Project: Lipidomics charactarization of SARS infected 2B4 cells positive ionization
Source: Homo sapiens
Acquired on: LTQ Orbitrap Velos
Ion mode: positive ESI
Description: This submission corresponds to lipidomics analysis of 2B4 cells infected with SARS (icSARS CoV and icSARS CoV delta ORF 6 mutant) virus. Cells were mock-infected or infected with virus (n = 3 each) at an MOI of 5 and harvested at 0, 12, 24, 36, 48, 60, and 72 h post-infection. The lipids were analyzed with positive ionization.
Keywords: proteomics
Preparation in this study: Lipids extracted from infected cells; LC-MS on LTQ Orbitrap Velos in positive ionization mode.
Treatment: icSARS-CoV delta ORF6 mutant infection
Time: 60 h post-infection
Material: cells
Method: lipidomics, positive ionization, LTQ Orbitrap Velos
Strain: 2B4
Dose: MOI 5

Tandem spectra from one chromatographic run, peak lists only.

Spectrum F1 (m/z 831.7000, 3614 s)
mz,intensity
184.0120,100
185.0020,10
669.6777,6
690.6871,11

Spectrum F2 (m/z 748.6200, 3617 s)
mz,intensity
183.9965,100
184.9877,7
364.2401,40
385.2782,15
563.5299,4
607.5997,20
730.5145,7

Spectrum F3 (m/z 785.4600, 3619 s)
mz,intensity
184.0229,75
185.0432,9
341.9856,15
343.0930,6
389.3828,10
390.3899,26
391.4160,30
392.4208,11
393.4416,10
407.4120,18
408.4028,46
409.4138,100
410.4400,17
447.4688,4
601.5741,4
644.7170,4
725.5437,30
726.5157,9
767.8007,13
768.4766,39

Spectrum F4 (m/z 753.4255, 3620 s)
mz,intensity
339.9628,16
361.3198,53
362.2488,25
364.2594,14
365.2314,10
379.3715,100
389.3466,6
390.3005,8
392.2760,91
393.2892,80
612.6535,11
709.5498,10
710.5355,8
734.6123,6
735.7333,43
736.4716,28

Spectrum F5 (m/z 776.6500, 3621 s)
mz,intensity
184.0039,100
184.9560,7
385.2694,14
390.2693,9
392.2802,40
577.5724,9
591.5750,30
635.5862,6
758.5684,8

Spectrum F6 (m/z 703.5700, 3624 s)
mz,intensity
184.0453,100
339.2848,4
340.2998,5
364.2583,19
365.2636,17
685.5925,22

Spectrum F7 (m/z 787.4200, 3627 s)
mz,intensity
184.0148,100
185.0122,8
392.2953,9
448.3796,4
769.6482,4

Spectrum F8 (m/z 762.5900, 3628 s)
mz,intensity
184.0226,100
185.0139,23
186.0072,9
577.5389,48
621.6468,18
762.5831,7

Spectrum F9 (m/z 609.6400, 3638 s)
mz,intensity
97.1010,5
268.2994,100
269.3028,71
286.3100,16
287.3131,10
340.3568,28
341.3598,29
590.6219,6
591.6254,71

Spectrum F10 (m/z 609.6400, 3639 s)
mz,intensity
268.2753,21
269.2709,17
286.2987,5
287.2865,4
590.7680,5
591.6600,100

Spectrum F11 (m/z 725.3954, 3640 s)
mz,intensity
333.3367,29
339.9793,21
351.3358,100
361.2438,15
362.2526,21
364.2658,67
365.2378,59
601.5496,6
627.6243,9
666.5309,43
681.7462,5
682.6348,9
706.7495,5
707.6998,40
708.4230,48

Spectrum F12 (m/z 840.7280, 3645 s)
mz,intensity
146.9815,23
184.0729,100
207.9978,6
236.0282,8
280.2994,5
281.3012,5
292.2994,46
293.3026,28
294.3063,6
635.6493,4
655.5616,17
656.6287,18
657.6337,69
660.6575,4
678.6746,6
775.5449,14
780.6198,7
781.6249,28

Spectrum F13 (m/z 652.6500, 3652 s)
mz,intensity
341.2830,7
385.3897,4
633.6946,6
634.7150,100
635.5572,8

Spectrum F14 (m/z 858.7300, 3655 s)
mz,intensity
184.0331,100
185.0193,18
696.7115,35

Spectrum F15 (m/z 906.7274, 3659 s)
mz,intensity
183.9790,100
184.8940,5
594.5286,7
605.7195,11
607.6305,5
646.5105,10
765.6905,23
770.7877,5
821.5663,9
847.6329,13
888.6913,9
889.8376,8

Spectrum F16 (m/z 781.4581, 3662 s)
mz,intensity
339.9742,14
389.4008,42
407.3881,100
764.2820,30

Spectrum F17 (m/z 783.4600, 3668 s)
mz,intensity
144.8600,4
146.9813,26
184.0730,100
185.0768,16
229.7789,4
276.7940,4
577.5159,5
578.5287,4
599.5051,7
600.5068,14

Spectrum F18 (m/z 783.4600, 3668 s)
mz,intensity
184.0053,19
342.0232,6
389.3538,16
390.3836,7
391.4618,8
407.3765,35
408.4001,16
409.4181,33
599.5445,12
600.6117,15
723.4994,91
724.4957,100
766.4247,22

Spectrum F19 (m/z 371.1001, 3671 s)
mz,intensity
91.0574,15
111.0438,4
266.9983,4
268.9777,9
285.0089,100
299.0612,4
355.0691,37

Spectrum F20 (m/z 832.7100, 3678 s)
mz,intensity
184.0112,100
185.0151,17
691.6885,22

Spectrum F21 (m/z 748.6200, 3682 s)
mz,intensity
184.0042,100
184.9642,10
364.2204,48
385.2357,18
563.5307,7
607.5571,22
730.5561,11

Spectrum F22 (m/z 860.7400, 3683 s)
mz,intensity
184.0137,6
282.9803,8
476.4138,4
600.5705,5
675.6272,9
696.7263,11
697.7291,32
698.7321,100
699.5005,6
773.6115,5
842.6319,8
843.6909,5

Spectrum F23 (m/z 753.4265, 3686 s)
mz,intensity
339.9859,19
361.3145,47
362.2902,13
364.2865,7
365.2388,4
379.3429,100
379.9683,4
390.3141,5
392.2914,47
393.2827,43
612.5982,8
697.6004,12
709.6733,8
710.6653,7
734.6490,5
735.7833,31
736.4736,30

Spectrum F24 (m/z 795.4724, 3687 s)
mz,intensity
184.0406,50
264.2025,4
339.9865,16
403.4037,42
421.4275,100
457.2412,4
459.2705,5
523.5201,5
614.6791,8
615.6989,4
648.7111,6
653.6027,4
654.6092,16
670.6451,10
735.5744,17
736.6042,11
777.8283,10
778.5151,19

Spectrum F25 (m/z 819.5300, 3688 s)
mz,intensity
184.0148,60
185.0180,11
321.9618,12
445.4662,54
463.4571,100
634.6207,7
695.7374,4
800.7258,7
801.8116,7
802.5194,14

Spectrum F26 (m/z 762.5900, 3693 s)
mz,intensity
184.0289,100
185.0310,25
186.0243,9
577.5538,49
621.6573,29

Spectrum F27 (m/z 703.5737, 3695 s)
mz,intensity
184.0205,100
364.2669,17
365.2556,14
685.6160,22

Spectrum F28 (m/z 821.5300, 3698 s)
mz,intensity
183.9881,59
184.9424,9
321.9786,14
323.0045,6
324.0382,9
339.1973,4
445.4854,50
446.4529,31
447.4675,59
463.4404,100
464.4415,59
465.4724,87
483.3186,6
549.5098,21
550.5621,27
674.6744,7
680.6080,5
696.7112,8
697.7271,6
761.6178,11
762.5912,7
802.7557,6
803.7225,20
804.4962,41

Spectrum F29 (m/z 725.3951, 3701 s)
mz,intensity
254.0206,6
333.3293,25
339.9945,20
351.3568,100
361.3289,11
362.2898,12
364.2439,42
365.2614,35
627.5970,9
666.5094,35
682.5706,5
706.8977,8
708.1566,71

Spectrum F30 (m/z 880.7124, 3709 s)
mz,intensity
184.0140,100
286.9761,4
579.5826,12
594.5505,5
607.6821,5
739.7006,15
793.5240,5
820.6703,6
821.6702,26
863.6939,7

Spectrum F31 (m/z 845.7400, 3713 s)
mz,intensity
184.0134,100
185.0034,27
186.0366,6
505.2678,5
507.2973,6
585.5603,4
660.6641,26
682.8580,8
683.7595,14
704.7193,59
786.6808,4
826.9250,10
827.7770,36
828.6888,6

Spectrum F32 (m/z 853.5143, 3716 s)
mz,intensity
479.4858,100
793.6448,20
794.6473,14
836.4583,86

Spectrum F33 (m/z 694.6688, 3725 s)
mz,intensity
184.1028,29
185.0829,5
186.0584,5
235.2402,4
309.3292,19
310.3584,5
311.3791,27
329.2946,4
533.4732,4
543.8763,4
570.6580,6
571.6206,11
611.0114,7
638.4948,9
649.0959,6
650.7028,5
676.6798,100
677.5212,11
694.6699,62

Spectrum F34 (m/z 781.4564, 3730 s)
mz,intensity
184.0100,5
339.9670,13
389.3871,41
392.2534,7
393.2826,4
407.4027,100
420.3384,5
640.6042,5
656.6257,6
721.4951,11
722.5243,7
763.8453,10
764.4953,20

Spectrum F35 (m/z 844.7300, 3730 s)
mz,intensity
184.0165,100
185.0176,10
659.6432,6
703.7292,20
825.7740,15
826.7681,22

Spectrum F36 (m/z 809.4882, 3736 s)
mz,intensity
184.0354,29
339.9907,12
417.4696,46
435.4639,100
537.5404,7
538.5220,5
625.5345,9
626.6318,5
628.6630,7
629.7462,4
684.7563,4
749.5587,51
750.5574,29
765.7407,4
791.8525,8
792.5336,17

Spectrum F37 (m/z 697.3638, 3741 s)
mz,intensity
311.2910,16
312.3441,6
323.3627,77
339.9686,18
573.4890,8
599.6313,11
641.6400,6
678.7268,42
679.7033,100
680.3719,58

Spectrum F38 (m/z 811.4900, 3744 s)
mz,intensity
184.0398,16
340.0143,13
341.0457,7
342.0797,10
417.4553,48
418.4846,29
419.4932,45
435.4563,100
436.4989,70
437.4553,93
537.5469,7
538.5743,5
626.6630,4
627.6332,6
630.6582,22
631.7336,14
648.7325,12
649.6774,5
751.5441,19
752.6337,12
793.3664,13
794.4851,41

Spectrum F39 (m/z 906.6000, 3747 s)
mz,intensity
184.0134,100
185.0609,5
578.2740,5
579.7211,6
594.5513,8
604.5517,5
605.5948,17
607.5502,17
646.5858,18
723.6887,6
770.7241,5
819.5073,7
821.6447,13
847.6948,20
888.8940,5
889.8013,4

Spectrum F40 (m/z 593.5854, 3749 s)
mz,intensity
112.9907,12
127.1259,13
137.0968,6
141.0620,22
155.0658,21
169.0696,24
183.1228,33
197.2047,30
211.1477,35
225.2492,18
239.1878,26
257.2685,8
281.1906,53
297.2295,44
309.2533,45
310.3596,7
319.3639,48
327.2561,13
337.2870,100
459.1944,6
504.5110,4
537.3643,4
565.3793,4
575.4765,30
576.4670,10
585.0828,67

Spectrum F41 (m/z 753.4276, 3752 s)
mz,intensity
339.9363,22
361.3104,53
362.2538,25
364.2687,16
365.2656,12
379.3651,100
389.4116,5
390.3091,8
392.2786,97
393.2747,88
612.5718,20
629.6172,6
694.5895,5
697.7062,4
709.5976,10
710.6838,11
734.9581,7
735.7569,45
736.4634,29

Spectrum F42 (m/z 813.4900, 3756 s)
mz,intensity
183.9790,86
207.9098,15
342.0230,8
417.4489,8
418.4455,15
419.4208,22
420.4260,5
421.4966,5
435.4397,12
436.4363,34
437.4304,56
438.4183,13
439.4958,9
474.3365,7
475.3363,6
605.5697,10
606.6620,5
627.5614,16
628.5372,100
632.7021,5
714.5553,8
715.5546,5
725.6182,11
726.5334,8
753.5459,11
794.9374,6
795.6541,31
796.4600,17

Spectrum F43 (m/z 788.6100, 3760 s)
mz,intensity
183.9908,100
184.9776,6
476.3780,14
603.5442,81
647.6062,11
770.6395,4

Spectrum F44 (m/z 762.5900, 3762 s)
mz,intensity
184.0107,100
184.9888,25
186.0049,9
577.5220,73
621.6455,17

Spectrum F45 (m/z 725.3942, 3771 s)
mz,intensity
333.4021,28
340.0312,18
351.3209,91
361.2561,27
362.2292,28
364.2729,100
365.2481,77
542.5507,4
584.5782,5
601.6011,10
627.5737,21
666.4828,100
667.1276,4
681.5852,4
682.5745,17
706.8492,12
707.7726,71
708.4377,46

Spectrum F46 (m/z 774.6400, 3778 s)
mz,intensity
184.0162,100
184.9367,5
390.2512,9
589.6436,4
633.6202,15
731.5131,11
756.6165,4

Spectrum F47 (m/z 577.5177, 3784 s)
mz,intensity
123.1460,3
135.0417,4
137.0601,4
149.1091,3
151.0759,4
163.0461,3
165.1495,3
237.2322,4
239.1889,29
247.2777,10
265.1920,50
267.1871,3
313.2603,3
321.2353,15
341.3747,4
503.4808,11
521.5567,2
559.6014,5
569.0247,4
577.5245,100

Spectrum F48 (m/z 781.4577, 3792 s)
mz,intensity
184.0395,7
339.9993,13
389.3896,40
392.3031,11
393.2895,9
407.4066,100
420.3706,4
421.3318,5
507.4966,5
509.5037,19
510.5382,13
521.4649,6
522.4812,5
523.5754,6
524.4979,4
535.5552,5
536.5160,7
627.5311,6
640.6026,7
656.6710,9
657.7430,4
721.5208,18
722.5184,14
763.8260,16
764.5136,27

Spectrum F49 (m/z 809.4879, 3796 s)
mz,intensity
184.0152,4
339.9697,12
417.4303,48
435.4266,100
749.5504,9
750.5429,6
792.3483,19

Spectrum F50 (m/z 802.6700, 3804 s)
mz,intensity
184.0229,100
603.5686,14
617.5699,7
661.6290,43
759.5988,4
784.7659,6

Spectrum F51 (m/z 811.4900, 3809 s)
mz,intensity
184.0082,65
339.9386,8
342.0913,8
417.4237,17
418.4189,12
419.4373,23
435.4347,46
436.4796,32
437.4630,46
523.5888,7
524.5693,10
537.4625,31
538.4863,23
551.6206,14
552.5585,14
626.6265,26
627.5912,17
628.6107,12
630.6711,88
631.6566,61
632.7354,9
633.6846,9
648.6506,39
649.6618,28
751.6032,100
752.5778,71
793.6882,15
794.5533,18
